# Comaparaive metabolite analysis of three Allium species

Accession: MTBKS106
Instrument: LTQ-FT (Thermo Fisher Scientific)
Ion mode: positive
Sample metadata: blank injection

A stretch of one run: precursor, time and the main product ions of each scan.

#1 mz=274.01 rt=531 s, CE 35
mz = 201.43,203.27,217.23,230.01,230.99,233.03,246.11,246.91,255.21,256.18
INTENSITY = 28,25,43,38,37,35,44,31,100,79

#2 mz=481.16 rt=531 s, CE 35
mz = 318.77,371.36,434.86,439.27,439.89,445.74,457.56,463.06,463.84,465.94
INTENSITY = 6,6,10,6,100,12,8,22,7,7

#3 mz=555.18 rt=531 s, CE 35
mz = 371.07,372.00,408.89,508.63,519.94,534.72,536.57,537.23,539.55,542.58
INTENSITY = 50,100,13,15,22,22,16,40,45,15

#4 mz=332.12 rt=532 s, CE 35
mz = 260.27,276.14,285.96,287.83,290.08,290.93,303.77,304.95,314.26,317.01
INTENSITY = 32,33,40,45,29,100,48,29,43,40

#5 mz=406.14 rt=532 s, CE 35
mz = 316.19,316.94,324.92,360.63,364.80,378.02,378.97,388.43,389.95,390.95
INTENSITY = 32,100,16,17,30,14,30,32,32,41

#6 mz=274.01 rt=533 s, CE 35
mz = 203.16,217.44,230.21,231.00,231.94,232.95,246.15,246.97,255.07,256.04
INTENSITY = 50,68,38,29,32,84,84,40,89,100

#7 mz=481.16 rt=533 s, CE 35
mz = 372.03,434.89,439.87,445.91,456.23,462.89,463.63,465.69
INTENSITY = 4,6,100,5,3,11,7,6

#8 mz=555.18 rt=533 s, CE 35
mz = 355.07,356.11,370.92,371.91,408.77,457.81,508.77,536.48,539.70,540.74
INTENSITY = 15,25,47,100,17,28,30,16,37,16

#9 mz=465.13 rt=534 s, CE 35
mz = 224.96,356.95,365.72,373.15,418.97,423.53,446.97,448.34,449.20,450.51
INTENSITY = 24,29,26,26,42,97,100,32,33,29

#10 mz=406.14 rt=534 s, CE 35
mz = 277.31,316.15,316.80,362.78,364.73,380.16,387.77,388.75,391.01,392.02
INTENSITY = 16,49,100,17,69,22,30,21,57,25

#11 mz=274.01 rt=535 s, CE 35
mz = 149.13,163.28,217.34,229.88,233.07,244.83,245.97,246.88,255.16,256.01
INTENSITY = 22,19,20,37,36,19,37,18,100,66

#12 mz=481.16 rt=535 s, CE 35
mz = 318.82,434.60,435.46,439.26,439.88,445.98,456.99,463.03,463.74,465.91
INTENSITY = 4,7,9,4,100,7,5,8,6,6

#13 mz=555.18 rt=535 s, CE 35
mz = 355.94,370.95,371.95,408.81,508.65,519.73,533.39,539.17,539.83,548.36
INTENSITY = 18,61,100,37,18,22,19,25,53,24

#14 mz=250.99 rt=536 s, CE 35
mz = 174.10,205.09,207.04,209.08,210.09,222.88,232.49,233.11,234.93,243.22
INTENSITY = 13,6,10,9,11,26,11,50,100,28

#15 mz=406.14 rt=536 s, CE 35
mz = 199.42,316.00,316.91,361.84,362.93,364.93,378.88,380.10,391.06,400.81
INTENSITY = 32,69,85,34,45,100,32,31,57,52

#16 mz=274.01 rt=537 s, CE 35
mz = 149.22,201.13,203.35,217.28,229.57,230.64,232.98,246.99,255.23,256.11
INTENSITY = 39,47,35,37,41,49,78,33,100,85

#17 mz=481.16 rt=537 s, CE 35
mz = 318.79,372.06,396.41,434.82,439.89,445.95,452.70,457.50,462.70,463.59
INTENSITY = 6,3,3,9,100,11,6,7,7,15

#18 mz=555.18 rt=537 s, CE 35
mz = 356.10,370.97,372.08,408.90,452.65,508.55,509.69,520.08,536.87,539.53
INTENSITY = 15,29,100,8,15,10,8,9,28,39

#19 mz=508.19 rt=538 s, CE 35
mz = 149.13,166.89,207.13,223.10,281.15,296.92,370.97,444.91,461.42,462.65
INTENSITY = 14,11,7,32,17,41,77,100,6,55

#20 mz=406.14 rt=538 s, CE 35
mz = 265.56,316.81,324.90,362.31,364.79,377.68,378.75,387.14,389.13,392.04
INTENSITY = 9,100,9,14,39,10,10,11,10,20

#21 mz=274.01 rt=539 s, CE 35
mz = 203.28,228.17,229.95,231.03,232.05,233.01,245.26,246.76,255.21,256.12
INTENSITY = 17,20,35,27,18,45,22,31,100,43

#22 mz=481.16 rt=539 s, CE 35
mz = 318.90,372.13,434.79,435.67,439.93,446.04,452.83,457.35,463.47,465.94
INTENSITY = 4,7,7,6,100,13,5,4,25,3

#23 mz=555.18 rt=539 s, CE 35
mz = 355.34,370.91,371.99,499.33,508.82,519.89,530.96,537.06,538.02,539.63
INTENSITY = 17,40,100,12,21,26,16,18,12,21

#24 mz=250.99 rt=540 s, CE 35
mz = 173.18,174.23,205.16,207.17,209.17,210.07,222.95,233.06,234.92,243.07
INTENSITY = 5,10,6,9,9,14,22,64,100,10

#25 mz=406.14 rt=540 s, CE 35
mz = 276.97,316.69,359.90,361.07,363.39,365.17,385.01,387.51,388.22,391.03
INTENSITY = 21,100,32,10,10,38,18,13,11,47

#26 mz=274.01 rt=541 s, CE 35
mz = 149.18,175.31,202.64,228.08,230.04,230.99,233.00,246.02,255.18,255.94
INTENSITY = 24,20,38,26,41,28,48,27,100,57

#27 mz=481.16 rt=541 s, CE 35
mz = 371.84,434.83,435.77,439.92,446.00,453.00,457.09,457.87,462.75,463.54
INTENSITY = 5,15,6,100,9,5,6,5,7,21

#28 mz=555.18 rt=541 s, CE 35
mz = 356.08,371.10,372.01,408.93,493.28,505.10,526.71,537.00,539.66,548.43
INTENSITY = 21,50,100,16,16,21,17,21,19,16

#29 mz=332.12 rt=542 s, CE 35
mz = 286.14,287.74,288.87,290.80,304.08,304.87,308.79,313.54,314.17,316.38
INTENSITY = 30,21,27,100,22,18,14,15,12,19

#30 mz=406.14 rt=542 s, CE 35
mz = 264.90,315.82,316.84,361.98,363.00,364.98,380.48,382.64,388.09,391.01
INTENSITY = 20,33,100,30,27,88,15,25,31,47
